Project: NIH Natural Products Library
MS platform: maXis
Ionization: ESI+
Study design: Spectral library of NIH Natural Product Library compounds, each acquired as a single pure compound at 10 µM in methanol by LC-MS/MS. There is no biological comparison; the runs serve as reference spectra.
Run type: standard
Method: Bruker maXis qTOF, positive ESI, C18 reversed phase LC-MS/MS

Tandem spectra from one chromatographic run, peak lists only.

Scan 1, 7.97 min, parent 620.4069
(240.958,46%)
(242.955,33%)
(409.140,17%)
(411.141,21%)
(537.406,12%)
(577.339,26%)
(578.339,13%)
(617.463,14%)
(618.466,16%)
(620.409,100%)

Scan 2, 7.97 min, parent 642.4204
(121.104,11%)
(149.095,13%)
(235.061,11%)
(283.259,20%)
(311.301,14%)
(474.273,16%)
(537.399,12%)
(639.412,18%)
(640.444,15%)
(642.420,100%)

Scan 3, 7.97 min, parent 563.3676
(151.080,54%)
(157.141,54%)
(166.087,52%)
(179.069,55%)
(239.094,57%)
(257.117,58%)
(496.311,63%)
(560.415,70%)
(561.377,100%)
(561.445,54%)

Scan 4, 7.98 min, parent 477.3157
(116.049,48%)
(153.052,41%)
(173.119,43%)
(243.084,32%)
(273.922,33%)
(365.196,100%)
(459.333,35%)
(472.405,35%)
(475.338,59%)
(477.310,73%)

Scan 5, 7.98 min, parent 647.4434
(155.067,20%)
(265.122,21%)
(280.155,38%)
(535.323,32%)
(537.399,23%)
(539.374,30%)
(587.406,23%)
(643.429,21%)
(645.470,25%)
(647.443,100%)

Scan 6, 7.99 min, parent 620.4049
(168.937,14%)
(186.950,14%)
(240.958,41%)
(242.955,45%)
(409.148,15%)
(411.148,23%)
(577.337,34%)
(578.346,23%)
(579.343,30%)
(620.412,100%)

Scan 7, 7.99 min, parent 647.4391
(122.034,23%)
(280.146,30%)
(483.382,22%)
(535.327,37%)
(537.398,56%)
(603.378,24%)
(603.408,27%)
(608.829,24%)
(645.480,33%)
(647.441,100%)

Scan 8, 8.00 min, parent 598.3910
(144.076,7%)
(155.069,8%)
(158.960,8%)
(261.032,7%)
(312.325,7%)
(329.238,7%)
(428.313,7%)
(537.392,17%)
(595.370,10%)
(598.398,100%)

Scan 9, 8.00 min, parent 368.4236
(179.010,11%)
(184.860,29%)
(242.984,19%)
(267.002,15%)
(308.349,15%)
(324.309,15%)
(336.183,25%)
(340.110,21%)
(350.700,20%)
(368.424,100%)

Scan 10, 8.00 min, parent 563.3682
(115.059,27%)
(170.092,26%)
(179.069,29%)
(190.128,24%)
(197.079,33%)
(205.180,23%)
(391.228,32%)
(500.379,23%)
(561.395,65%)
(563.376,100%)

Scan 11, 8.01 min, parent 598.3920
(123.116,82%)
(124.074,84%)
(194.992,74%)
(211.986,79%)
(222.235,72%)
(245.061,79%)
(354.382,74%)
(538.402,79%)
(539.418,82%)
(564.066,100%)

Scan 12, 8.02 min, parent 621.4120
(240.962,75%)
(241.959,23%)
(242.958,100%)
(243.972,24%)
(411.143,27%)
(537.392,41%)
(577.338,44%)
(578.340,31%)
(579.333,54%)
(621.418,97%)

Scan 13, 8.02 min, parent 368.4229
(217.067,28%)
(300.173,31%)
(308.139,29%)
(324.329,26%)
(338.900,36%)
(345.132,28%)
(353.199,24%)
(366.233,28%)
(366.312,26%)
(368.427,100%)

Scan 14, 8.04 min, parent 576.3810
(168.939,12%)
(169.944,8%)
(224.946,8%)
(240.961,29%)
(242.961,20%)
(409.148,10%)
(411.145,17%)
(573.421,10%)
(574.388,15%)
(576.388,100%)

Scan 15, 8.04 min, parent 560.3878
(161.062,28%)
(179.064,49%)
(236.136,28%)
(281.296,40%)
(288.161,30%)
(388.243,46%)
(448.271,47%)
(449.287,33%)
(500.361,35%)
(560.384,100%)

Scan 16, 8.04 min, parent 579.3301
(168.940,33%)
(240.960,50%)
(242.957,17%)
(244.949,12%)
(409.156,13%)
(410.158,13%)
(411.147,11%)
(576.383,100%)
(576.881,99%)
(577.386,41%)

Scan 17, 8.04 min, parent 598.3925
(142.936,14%)
(161.102,14%)
(199.096,14%)
(225.114,16%)
(367.250,15%)
(407.278,16%)
(411.450,15%)
(537.394,14%)
(569.505,15%)
(598.401,100%)

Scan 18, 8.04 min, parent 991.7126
(153.056,16%)
(171.064,21%)
(173.116,21%)
(185.098,14%)
(303.129,17%)
(306.172,15%)
(475.110,14%)
(477.318,100%)
(478.315,48%)
(537.394,64%)

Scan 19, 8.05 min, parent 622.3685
(170.941,31%)
(240.961,60%)
(242.960,100%)
(410.158,48%)
(411.149,44%)
(537.390,56%)
(578.330,32%)
(580.339,39%)
(581.334,30%)
(619.445,27%)

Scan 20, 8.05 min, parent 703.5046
(158.955,37%)
(226.959,34%)
(272.865,40%)
(280.149,41%)
(305.138,38%)
(483.307,34%)
(537.390,54%)
(636.480,37%)
(665.449,35%)
(703.503,100%)

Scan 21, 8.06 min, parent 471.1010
(116.054,63%)
(128.146,17%)
(161.117,19%)
(162.939,16%)
(172.114,100%)
(173.113,14%)
(262.858,15%)
(286.030,15%)
(325.144,16%)
(337.249,18%)

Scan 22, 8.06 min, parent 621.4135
(168.934,22%)
(170.937,21%)
(240.961,100%)
(242.955,73%)
(411.144,33%)
(537.396,38%)
(578.343,36%)
(579.333,49%)
(580.340,26%)
(621.414,98%)

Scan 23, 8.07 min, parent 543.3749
(151.072,28%)
(216.984,25%)
(263.042,23%)
(283.262,35%)
(316.107,28%)
(329.108,36%)
(342.268,25%)
(513.266,30%)
(540.395,100%)
(543.381,42%)

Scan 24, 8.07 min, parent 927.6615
(292.151,12%)
(366.255,12%)
(413.257,19%)
(415.187,20%)
(416.198,11%)
(537.391,100%)
(538.396,56%)
(539.397,24%)
(539.431,11%)
(923.999,14%)

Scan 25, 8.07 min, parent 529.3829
(110.084,91%)
(115.021,81%)
(123.116,100%)
(123.941,91%)
(140.142,81%)
(227.200,96%)
(335.198,87%)
(385.262,92%)
(387.207,87%)
(527.424,83%)

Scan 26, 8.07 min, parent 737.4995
(111.055,22%)
(122.100,25%)
(267.008,27%)
(309.142,24%)
(430.312,25%)
(484.870,22%)
(490.346,23%)
(537.420,23%)
(680.837,29%)
(737.497,100%)

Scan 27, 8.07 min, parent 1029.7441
(139.918,35%)
(287.108,35%)
(333.110,61%)
(516.758,42%)
(520.411,35%)
(537.392,40%)
(859.600,46%)
(932.654,43%)
(1026.770,38%)
(1029.759,100%)

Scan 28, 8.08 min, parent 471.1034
(116.054,73%)
(117.053,23%)
(168.980,21%)
(172.114,100%)
(173.121,21%)
(184.885,21%)
(242.909,21%)
(244.777,27%)
(248.089,23%)
(265.991,22%)

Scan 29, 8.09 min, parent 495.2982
(137.054,10%)
(158.962,12%)
(185.895,12%)
(194.877,9%)
(245.226,11%)
(279.902,12%)
(357.155,9%)
(403.290,11%)
(409.268,9%)
(495.301,100%)

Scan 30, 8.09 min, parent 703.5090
(158.959,21%)
(367.112,18%)
(367.162,19%)
(462.335,18%)
(471.539,21%)
(537.390,29%)
(538.386,19%)
(591.385,42%)
(683.207,23%)
(703.512,100%)

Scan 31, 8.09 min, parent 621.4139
(170.936,36%)
(240.960,55%)
(242.957,95%)
(409.142,38%)
(411.146,39%)
(538.398,40%)
(577.334,44%)
(578.340,45%)
(579.332,81%)
(621.413,100%)

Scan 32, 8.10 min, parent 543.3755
(146.940,43%)
(189.141,46%)
(202.976,53%)
(212.160,52%)
(245.787,54%)
(363.240,44%)
(372.190,48%)
(394.244,48%)
(540.400,100%)
(540.858,53%)

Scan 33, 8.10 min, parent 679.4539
(133.089,18%)
(254.069,13%)
(374.918,14%)
(537.396,28%)
(538.404,32%)
(631.513,15%)
(676.474,21%)
(677.458,52%)
(677.500,50%)
(679.460,100%)

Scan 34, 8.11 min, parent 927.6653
(413.267,8%)
(537.396,100%)
(538.398,36%)
(539.398,13%)
(540.389,4%)

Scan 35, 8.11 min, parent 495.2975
(108.080,8%)
(123.100,6%)
(157.001,7%)
(171.929,6%)
(254.884,6%)
(298.128,7%)
(452.989,8%)
(483.184,8%)
(493.316,8%)
(495.297,100%)

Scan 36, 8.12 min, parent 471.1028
(116.053,67%)
(118.048,10%)
(128.142,11%)
(172.117,100%)
(173.119,11%)
(189.012,12%)
(204.089,10%)
(286.022,12%)
(303.932,14%)
(361.183,15%)

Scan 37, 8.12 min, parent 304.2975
(152.925,22%)
(212.238,100%)
(213.242,30%)
(247.118,22%)
(258.126,22%)
(262.139,21%)
(263.161,25%)
(289.121,32%)
(302.186,23%)
(304.295,54%)

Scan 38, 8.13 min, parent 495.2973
(103.135,32%)
(130.168,32%)
(142.059,26%)
(165.164,32%)
(285.057,35%)
(315.810,29%)
(394.419,30%)
(402.731,39%)
(493.313,29%)
(495.303,100%)

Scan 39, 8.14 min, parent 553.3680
(175.114,20%)
(281.136,27%)
(341.815,20%)
(448.017,24%)
(534.328,21%)
(550.631,73%)
(551.253,31%)
(551.350,33%)
(551.410,21%)
(551.628,100%)

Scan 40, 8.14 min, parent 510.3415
(105.035,49%)
(111.051,53%)
(123.098,40%)
(148.006,58%)
(148.151,43%)
(214.812,56%)
(357.170,40%)
(372.163,39%)
(473.330,39%)
(510.342,100%)

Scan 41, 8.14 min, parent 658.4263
(142.938,57%)
(147.087,69%)
(161.077,53%)
(256.141,100%)
(265.161,62%)
(271.132,58%)
(292.146,53%)
(598.405,66%)
(655.729,61%)
(656.428,87%)

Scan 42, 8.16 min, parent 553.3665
(100.061,39%)
(148.125,51%)
(151.016,39%)
(249.009,48%)
(252.874,40%)
(469.256,39%)
(536.429,46%)
(550.627,99%)
(551.406,56%)
(551.629,100%)

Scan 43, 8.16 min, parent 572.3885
(202.117,18%)
(248.126,33%)
(288.126,18%)
(348.146,24%)
(372.169,16%)
(400.239,30%)
(460.265,27%)
(461.275,18%)
(512.377,17%)
(572.391,100%)

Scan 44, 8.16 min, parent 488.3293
(158.962,89%)
(168.088,75%)
(201.095,62%)
(226.948,65%)
(245.130,62%)
(281.063,62%)
(301.136,58%)
(391.287,66%)
(486.340,100%)
(488.336,85%)

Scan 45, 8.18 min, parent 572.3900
(147.117,22%)
(202.122,31%)
(248.131,36%)
(250.134,25%)
(266.143,27%)
(400.247,54%)
(460.265,36%)
(512.370,36%)
(513.378,38%)
(572.393,100%)

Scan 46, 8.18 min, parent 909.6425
(226.950,15%)
(265.969,11%)
(296.227,8%)
(399.209,10%)
(430.922,11%)
(537.386,10%)
(538.408,16%)
(555.518,8%)
(907.744,9%)
(909.648,100%)

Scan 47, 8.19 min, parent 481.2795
(172.114,19%)
(175.961,26%)
(204.097,19%)
(219.057,21%)
(270.126,18%)
(342.677,20%)
(345.228,21%)
(350.331,21%)
(468.256,22%)
(481.284,100%)

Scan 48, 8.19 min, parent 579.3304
(136.856,30%)
(168.941,39%)
(170.935,29%)
(186.951,26%)
(240.960,100%)
(242.952,36%)
(409.147,43%)
(411.143,29%)
(546.590,30%)
(577.336,32%)

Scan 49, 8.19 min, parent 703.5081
(123.943,19%)
(226.949,20%)
(252.865,19%)
(255.931,20%)
(423.200,19%)
(437.302,21%)
(584.372,21%)
(591.392,32%)
(701.529,24%)
(703.506,100%)

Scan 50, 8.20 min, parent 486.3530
(129.987,28%)
(132.014,32%)
(191.128,30%)
(207.157,31%)
(226.947,32%)
(265.076,33%)
(318.113,27%)
(357.200,36%)
(374.229,100%)
(375.243,27%)

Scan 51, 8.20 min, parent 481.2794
(134.096,25%)
(147.068,31%)
(149.022,28%)
(158.967,36%)
(176.106,25%)
(222.107,25%)
(256.294,26%)
(413.250,29%)
(413.277,26%)
(481.273,100%)

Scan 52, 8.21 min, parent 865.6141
(172.117,8%)
(205.082,9%)
(226.959,7%)
(252.874,7%)
(283.259,7%)
(387.284,7%)
(400.318,8%)
(555.006,8%)
(557.833,7%)
(865.619,100%)

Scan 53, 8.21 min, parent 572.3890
(111.044,61%)
(124.884,62%)
(200.953,71%)
(224.967,60%)
(227.193,65%)
(240.967,66%)
(331.238,100%)
(461.292,75%)
(569.352,60%)
(570.354,64%)

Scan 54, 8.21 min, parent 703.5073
(137.068,15%)
(172.057,13%)
(184.888,12%)
(268.024,13%)
(368.139,12%)
(380.876,12%)
(479.258,26%)
(564.708,15%)
(619.492,14%)
(703.508,100%)

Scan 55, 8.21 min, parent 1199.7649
(102.070,14%)
(150.923,18%)
(339.123,16%)
(349.675,13%)
(537.385,20%)
(565.237,14%)
(729.261,14%)
(876.817,13%)
(900.639,13%)
(1199.765,100%)

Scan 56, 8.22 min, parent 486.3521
(145.957,39%)
(184.890,36%)
(262.113,49%)
(289.792,45%)
(374.229,73%)
(375.236,44%)
(403.302,37%)
(409.175,35%)
(433.232,40%)
(486.357,100%)

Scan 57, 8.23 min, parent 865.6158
(137.063,15%)
(226.946,16%)
(278.164,12%)
(295.081,11%)
(352.144,11%)
(430.292,12%)
(662.346,14%)
(669.531,11%)
(864.070,11%)
(865.622,100%)

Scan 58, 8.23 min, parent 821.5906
(107.968,7%)
(112.148,6%)
(132.990,9%)
(301.177,6%)
(311.116,6%)
(511.352,8%)
(554.365,6%)
(720.482,7%)
(819.164,7%)
(821.593,100%)

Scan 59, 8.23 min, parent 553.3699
(140.963,35%)
(145.969,33%)
(298.350,66%)
(299.356,59%)
(313.178,45%)
(371.162,32%)
(401.961,34%)
(527.806,41%)
(550.630,100%)
(551.630,80%)

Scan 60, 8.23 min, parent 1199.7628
(158.960,14%)
(226.867,11%)
(226.951,13%)
(265.978,13%)
(419.025,12%)
(429.887,11%)
(439.152,12%)
(609.172,12%)
(732.445,11%)
(1199.769,100%)
